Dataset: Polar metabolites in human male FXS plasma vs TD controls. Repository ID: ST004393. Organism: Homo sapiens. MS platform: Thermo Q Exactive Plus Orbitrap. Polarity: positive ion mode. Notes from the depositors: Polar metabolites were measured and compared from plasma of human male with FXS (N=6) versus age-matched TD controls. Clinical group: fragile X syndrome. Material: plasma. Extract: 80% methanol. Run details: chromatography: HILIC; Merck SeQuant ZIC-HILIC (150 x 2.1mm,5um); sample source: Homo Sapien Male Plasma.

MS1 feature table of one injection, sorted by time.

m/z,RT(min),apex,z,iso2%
358.218,12.51,5.3e4,-,-
153.133,12.54,2.1e5,-,-
156.042,12.54,1.6e5,-,-
226.086,12.54,1.4e5,-,-
358.200,12.54,1.1e5,-,-
869.943,12.54,1.1e5,-,-
89.098,12.54,8.9e4,-,-
331.165,12.54,7.1e4,-,-
337.169,12.54,6.9e4,-,-
267.112,12.54,5.2e4,-,-
268.186,12.56,3.7e5,-,-
250.051,12.56,2.1e5,-,-
363.046,12.56,1.2e5,-,-
148.110,12.56,9.9e4,-,-
230.150,12.56,8.5e4,-,-
160.076,12.56,7.9e4,-,-
147.118,12.56,7.6e4,-,-
142.948,12.56,6.2e4,-,-
164.092,12.56,6.1e4,-,-
251.135,12.56,6.1e4,-,-
231.181,12.56,5.3e4,-,-
120.081,12.59,5.1e4,-,-
146.165,12.61,1.6e5,-,-
249.144,12.61,6.6e4,-,-
82.066,12.61,6.2e4,-,-
246.181,12.61,5.8e4,-,-
199.108,12.61,5.8e4,-,-
179.154,12.63,8.9e4,-,-
966.383,12.66,1.5e5,-,-
119.086,12.66,9.4e4,-,-
160.097,12.66,6.0e4,-,-
118.123,12.66,5.2e4,-,-
231.134,12.68,5.3e4,-,-
195.134,12.71,6.1e4,-,-
170.129,12.71,5.8e4,-,-
114.128,12.71,5.0e4,-,-
966.440,12.73,1.4e5,-,-
172.097,12.73,6.2e4,-,-
127.087,12.75,5.0e5,-,-
959.491,12.75,1.3e5,-,-
156.149,12.78,6.7e4,-,-
118.091,12.78,6.6e4,-,-
161.165,12.80,6.4e4,-,-
79.042,12.80,6.4e4,-,-
136.087,12.80,5.2e4,-,-
259.190,12.80,5.1e4,-,-
780.881,12.83,1.8e5,-,-
124.041,12.83,1.5e5,-,-
222.112,12.83,6.6e4,-,-
112.095,12.83,5.1e4,-,-
127.087,12.87,4.8e5,-,-
147.076,12.87,5.3e4,-,-
909.046,12.90,1.1e5,-,-
966.661,12.90,1.0e5,-,-
966.771,12.90,8.8e4,-,-
292.186,12.95,1.3e5,-,-
174.160,12.95,8.5e4,-,-
250.093,12.97,8.3e4,-,-
160.181,12.97,7.0e4,-,-
154.086,12.97,6.6e4,-,-
144.102,12.97,6.3e4,-,-
164.092,12.97,6.2e4,-,-
175.111,13.00,1.4e5,-,-
203.006,13.02,6.6e4,-,-
183.113,13.02,4.9e4,-,-
138.091,13.02,4.6e4,-,-
230.139,13.02,4.5e4,-,-
130.097,13.04,3.7e5,-,-
176.116,13.04,3.3e5,-,-
219.109,13.04,2.5e5,-,-
197.101,13.04,2.3e5,-,-
915.784,13.04,1.4e5,-,-
966.607,13.04,1.3e5,-,-
219.082,13.04,1.0e5,-,-
157.108,13.04,8.8e4,-,-
88.079,13.04,8.2e4,-,-
101.071,13.04,7.3e4,-,-
279.093,13.04,6.7e4,-,-
180.135,13.04,5.8e4,-,-
140.070,13.04,5.7e4,-,-
221.017,13.04,5.7e4,-,-
199.108,13.04,5.3e4,-,-
158.092,13.07,3.0e5,-,-
238.114,13.07,8.5e4,-,-
230.149,13.07,6.1e4,-,-
239.160,13.07,5.7e4,-,-
129.055,13.07,5.2e4,-,-
142.105,13.07,5.2e4,-,-
959.325,13.09,1.8e5,-,-
254.092,13.09,5.4e4,-,-
107.061,13.09,5.3e4,-,-
189.160,13.09,5.1e4,-,-
175.125,13.12,1.6e5,-,-
966.495,13.12,9.7e4,-,-
119.086,13.12,9.4e4,-,-
156.990,13.12,5.4e4,-,-
112.087,13.14,5.1e5,-,-
386.206,13.14,1.0e5,-,-
126.091,13.14,6.2e4,-,-
126.102,13.16,2.5e5,-,-
229.166,13.19,7.4e4,-,-
127.087,13.21,5.0e5,-,-
259.190,13.21,6.6e4,-,-
218.984,13.21,6.1e4,-,-
114.128,13.21,5.9e4,-,-
140.107,13.21,4.6e4,-,-
140.126,13.21,4.3e4,-,-
959.492,13.24,7.0e4,-,-
388.341,13.24,5.0e4,-,-
293.097,13.24,4.5e4,-,-
118.091,13.26,6.5e4,-,-
239.148,13.26,5.3e4,-,-
165.102,13.26,4.7e4,-,-
140.082,13.26,4.1e4,-,-
231.134,13.28,6.0e4,-,-
278.994,13.28,5.3e4,-,-
278.903,13.31,5.4e4,-,-
138.066,13.31,4.9e4,-,-
141.121,13.31,4.2e4,-,-
134.117,13.31,4.0e4,-,-
165.067,13.31,4.0e4,-,-
168.113,13.33,4.9e4,-,-
128.107,13.33,3.4e4,-,-
72.045,13.36,5.7e4,-,-
128.090,13.36,4.1e4,-,-
133.079,13.36,4.1e4,-,-
202.107,13.36,3.7e4,-,-
89.073,13.36,3.6e4,-,-
136.097,13.36,3.2e4,-,-
124.041,13.38,1.6e5,-,-
142.122,13.38,4.9e4,-,-
180.087,13.38,4.5e4,-,-
172.133,13.38,4.5e4,-,-
169.133,13.41,4.6e4,-,-
89.060,13.41,4.2e4,-,-
206.067,13.41,3.8e4,-,-
257.967,13.45,5.1e4,-,-
270.108,13.45,4.3e4,-,-
200.058,13.45,3.3e4,-,-
140.070,13.48,5.1e4,-,-
161.096,13.48,4.7e4,-,-
105.045,13.48,4.5e4,-,-
119.040,13.48,3.9e4,-,-
222.116,13.50,9.1e4,-,-
88.079,13.50,6.0e4,-,-
118.090,13.50,4.6e4,-,-
101.060,13.50,4.0e4,-,-
178.134,13.50,3.6e4,-,-
959.158,13.53,6.3e4,-,-
123.092,13.53,4.6e4,-,-
225.144,13.53,4.4e4,-,-
119.085,13.55,7.6e4,-,-
131.081,13.55,4.9e4,-,-
165.113,13.57,4.2e4,-,-
133.079,13.57,4.2e4,-,-
126.066,13.57,3.8e4,-,-
310.114,13.60,5.2e4,-,-
183.113,13.60,5.0e4,-,-
278.903,13.62,4.5e4,-,-
198.123,13.62,3.8e4,-,-
126.103,13.67,2.7e5,-,-
107.061,13.67,4.5e4,-,-
274.994,13.72,5.2e4,-,-
138.091,13.72,4.4e4,-,-
118.091,13.74,6.0e4,-,-
166.064,13.74,5.7e4,-,-
169.133,13.74,4.8e4,-,-
959.325,13.77,1.3e5,-,-
105.106,13.77,6.7e4,-,-
959.435,13.84,1.0e5,-,-
119.085,13.84,8.5e4,-,-
124.041,13.86,1.6e5,-,-
161.096,13.86,5.3e4,-,-
140.082,13.86,5.2e4,-,-
183.113,13.86,4.2e4,-,-
155.982,13.86,4.0e4,-,-
119.060,13.89,6.4e4,-,-
159.076,13.89,5.4e4,-,-
120.091,13.91,5.0e4,-,-
165.113,13.91,3.9e4,-,-
127.087,13.94,5.3e5,-,-
124.052,13.94,6.5e4,-,-
161.165,13.94,5.4e4,-,-
230.150,13.94,5.2e4,-,-
188.092,13.94,4.6e4,-,-
118.091,13.96,6.0e4,-,-
250.176,13.96,5.4e4,-,-
278.994,13.96,4.8e4,-,-
101.060,13.96,4.1e4,-,-
120.066,13.98,4.4e4,-,-
138.066,14.01,5.3e4,-,-
148.108,14.01,4.8e4,-,-
137.984,14.03,6.5e4,-,-
94.065,14.03,6.3e4,-,-
222.181,14.03,5.5e4,-,-
128.090,14.03,4.2e4,-,-
131.082,14.06,5.5e4,-,-
239.106,14.08,6.9e4,-,-
118.090,14.08,5.4e4,-,-
160.181,14.08,4.7e4,-,-
180.087,14.08,4.6e4,-,-
173.128,14.11,4.3e4,-,-
959.381,14.13,1.3e5,-,-
127.087,14.15,4.8e5,-,-
222.112,14.15,6.4e4,-,-
959.323,14.15,5.7e4,-,-
119.086,14.18,1.0e5,-,-
129.139,14.18,6.0e4,-,-
183.113,14.18,5.0e4,-,-
487.890,14.20,4.4e4,-,-
127.039,14.23,5.6e4,-,-
74.099,14.25,5.2e4,-,-
107.061,14.25,4.4e4,-,-
780.880,14.27,7.9e4,-,-
182.023,14.27,4.9e4,-,-
156.042,14.30,8.7e4,-,-
966.549,14.32,6.7e4,-,-
127.087,14.35,5.3e5,-,-
124.041,14.35,1.6e5,-,-
105.106,14.35,6.4e4,-,-
118.091,14.35,6.2e4,-,-
89.060,14.35,4.3e4,-,-
739.887,14.37,1.3e5,-,-
88.079,14.37,7.8e4,-,-
105.106,14.40,7.2e4,-,-
161.165,14.42,4.3e4,-,-
129.055,14.47,6.5e4,-,-
136.087,14.47,6.2e4,-,-
274.092,14.47,5.0e4,-,-
107.061,14.47,5.0e4,-,-
780.963,14.49,1.0e5,-,-
140.107,14.49,5.2e4,-,-
278.995,14.49,5.1e4,-,-
239.160,14.52,4.9e4,-,-
156.138,14.52,4.2e4,-,-
88.079,14.54,8.0e4,-,-
118.090,14.54,6.7e4,-,-
155.154,14.54,6.7e4,-,-
79.042,14.54,5.5e4,-,-
94.065,14.54,5.0e4,-,-
89.073,14.54,4.9e4,-,-
126.103,14.56,3.0e5,-,-
75.056,14.56,4.5e4,-,-
127.087,14.59,5.3e5,-,-
140.126,14.59,6.4e4,-,-
475.956,14.59,5.8e4,-,-
144.102,14.59,5.1e4,-,-
759.937,14.61,1.1e5,-,-
160.181,14.61,5.8e4,-,-
908.940,14.64,7.1e4,-,-
195.113,14.64,5.7e4,-,-
119.086,14.66,1.1e5,-,-
657.234,14.66,9.9e4,-,-
222.116,14.66,5.1e4,-,-
156.149,14.69,6.8e4,-,-
134.081,14.69,6.5e4,-,-
105.106,14.69,5.9e4,-,-
118.091,14.69,5.7e4,-,-
127.039,14.69,5.3e4,-,-
908.835,14.73,7.1e4,-,-
908.994,14.76,1.3e5,-,-
966.493,14.76,9.1e4,-,-
213.123,14.76,5.8e4,-,-
417.376,14.81,5.5e4,-,-
136.076,14.81,4.8e4,-,-
89.073,14.88,5.5e4,-,-
909.100,14.88,5.4e4,-,-
182.023,14.90,5.9e4,-,-
119.060,14.90,5.8e4,-,-
94.065,14.90,5.0e4,-,-
75.056,14.90,4.8e4,-,-
173.128,14.90,4.8e4,-,-
218.984,14.90,4.4e4,-,-
124.041,14.93,1.5e5,-,-
780.883,14.93,1.0e5,-,-
247.106,14.93,5.3e4,-,-
127.087,14.95,5.2e5,-,-
156.042,14.95,8.3e4,-,-
170.129,14.95,6.1e4,-,-
161.165,14.95,6.1e4,-,-
88.079,15.00,7.4e4,-,-
134.117,15.00,6.0e4,-,-
118.091,15.00,5.9e4,-,-
138.066,15.00,5.4e4,-,-
909.151,15.05,6.5e4,-,-
160.181,15.10,5.6e4,-,-
388.341,15.10,4.5e4,-,-
119.086,15.12,1.1e5,-,-
153.066,15.12,6.1e4,-,-
131.081,15.12,5.5e4,-,-
199.108,15.12,4.7e4,-,-
959.491,15.14,9.7e4,-,-
374.903,15.14,4.4e4,-,-
959.436,15.17,8.5e4,-,-
105.106,15.17,6.3e4,-,-
118.091,15.17,6.1e4,-,-
174.160,15.17,5.9e4,-,-
250.176,15.19,4.2e4,-,-
487.890,15.22,6.4e4,-,-
317.934,15.22,4.8e4,-,-
124.041,15.24,1.5e5,-,-
966.552,15.24,7.3e4,-,-
208.144,15.24,4.6e4,-,-
126.103,15.26,3.0e5,-,-
195.113,15.26,5.9e4,-,-
959.324,15.29,9.8e4,-,-
172.133,15.31,4.7e4,-,-
124.041,15.36,1.4e5,-,-
959.381,15.36,8.4e4,-,-
147.076,15.36,5.0e4,-,-
959.492,15.39,8.1e4,-,-
388.341,15.41,4.6e4,-,-
101.071,15.43,6.3e4,-,-
105.106,15.43,6.3e4,-,-
131.082,15.43,6.2e4,-,-
118.091,15.43,5.7e4,-,-
89.060,15.43,4.9e4,-,-
72.045,15.43,4.5e4,-,-
374.903,15.46,4.9e4,-,-
160.181,15.46,4.5e4,-,-
119.060,15.48,5.9e4,-,-
122.096,15.48,4.3e4,-,-
127.087,15.53,5.4e5,-,-
759.911,15.53,8.4e4,-,-
222.181,15.60,6.5e4,-,-
138.091,15.60,5.4e4,-,-
114.128,15.63,7.1e4,-,-
119.085,15.65,1.0e5,-,-
259.190,15.65,6.0e4,-,-
74.099,15.65,5.3e4,-,-
107.061,15.65,5.0e4,-,-
129.139,15.65,4.6e4,-,-
114.078,15.65,4.5e4,-,-
279.093,15.70,5.5e4,-,-
204.087,15.70,5.0e4,-,-
959.268,15.75,7.7e4,-,-
88.079,15.75,7.7e4,-,-
140.107,15.75,6.4e4,-,-
105.106,15.77,6.1e4,-,-
123.092,15.77,5.5e4,-,-
102.013,15.77,4.3e4,-,-
101.060,15.77,4.0e4,-,-
195.113,15.80,6.0e4,-,-
374.903,15.80,5.1e4,-,-
136.076,15.80,4.7e4,-,-
166.064,15.82,5.5e4,-,-
97.040,15.82,4.7e4,-,-
156.042,15.89,6.3e4,-,-
161.128,15.92,4.7e4,-,-
74.099,15.96,6.4e4,-,-
144.102,15.99,5.1e4,-,-
91.095,15.99,5.0e4,-,-
105.106,16.01,6.3e4,-,-
118.090,16.01,5.6e4,-,-
165.102,16.01,4.7e4,-,-
188.091,16.06,4.3e4,-,-
293.934,16.11,5.4e4,-,-
147.076,16.11,4.8e4,-,-
161.128,16.13,6.0e4,-,-
959.493,16.16,7.2e4,-,-
272.185,16.16,4.0e4,-,-
180.087,16.18,4.2e4,-,-
220.925,16.21,5.4e4,-,-
127.050,16.23,5.1e4,-,-
208.144,16.23,4.8e4,-,-
126.103,16.25,2.8e5,-,-
270.109,16.25,5.0e4,-,-
83.050,16.25,4.7e4,-,-
114.078,16.25,4.0e4,-,-
107.061,16.28,4.8e4,-,-
